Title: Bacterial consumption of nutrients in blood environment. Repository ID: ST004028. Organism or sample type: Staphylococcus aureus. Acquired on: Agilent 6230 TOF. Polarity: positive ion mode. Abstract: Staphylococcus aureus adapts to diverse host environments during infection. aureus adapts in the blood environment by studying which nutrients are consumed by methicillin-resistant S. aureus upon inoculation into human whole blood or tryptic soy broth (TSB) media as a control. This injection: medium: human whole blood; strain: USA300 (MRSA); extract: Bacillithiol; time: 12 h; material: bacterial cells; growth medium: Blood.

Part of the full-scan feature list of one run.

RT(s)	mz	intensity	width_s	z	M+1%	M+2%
880	753.637	8.6e3	16	-	-	-
881	232.103	8.7e3	11	-	-	-
881	351.181	8.2e3	53	-	-	-
882	602.912	8.2e3	15	-	-	-
882	276.084	7.9e3	22	-	-	-
883	857.660	2.5e4	112	-	-	-
883	210.102	1.8e4	35	-	-	-
883	265.177	1.2e4	83	-	-	-
883	861.257	8.3e3	47	-	-	-
883	383.295	8.1e3	21	-	-	-
883	351.175	8.1e3	9	-	-	-
883	861.357	8.0e3	16	-	-	-
884	178.125	3.2e4	166	-	-	-
884	223.099	1.5e4	9	-	-	-
884	192.051	1.3e4	23	-	-	-
884	831.915	9.0e3	19	-	-	-
885	779.693	3.5e4	36	-	-	-
885	779.960	1.5e4	112	-	-	-
885	179.159	1.3e4	14	-	-	-
885	1071.698	8.3e3	71	-	-	-
886	714.707	2.4e4	7	-	-	-
886	203.060	1.4e4	13	-	-	-
886	272.093	8.8e3	41	-	-	-
886	323.162	8.5e3	7	-	-	-
887	857.561	3.1e4	156	-	-	-
887	264.219	1.7e4	20	-	-	-
887	323.170	8.3e3	14	-	-	-
888	246.123	1.0e4	10	-	-	-
889	756.398	1.2e4	13	-	-	-
889	859.667	8.5e3	5	-	-	-
889	861.455	8.3e3	60	-	-	-
890	325.154	7.8e3	35	-	-	-
891	113.049	8.9e3	50	-	-	-
891	861.557	8.1e3	17	-	-	-
892	263.167	9.4e3	19	-	-	-
894	714.969	1.4e4	8	-	-	-
894	323.296	8.5e3	19	-	-	-
894	310.060	8.1e3	44	-	-	-
895	295.207	1.7e4	34	-	-	-
896	714.876	1.6e4	10	-	-	-
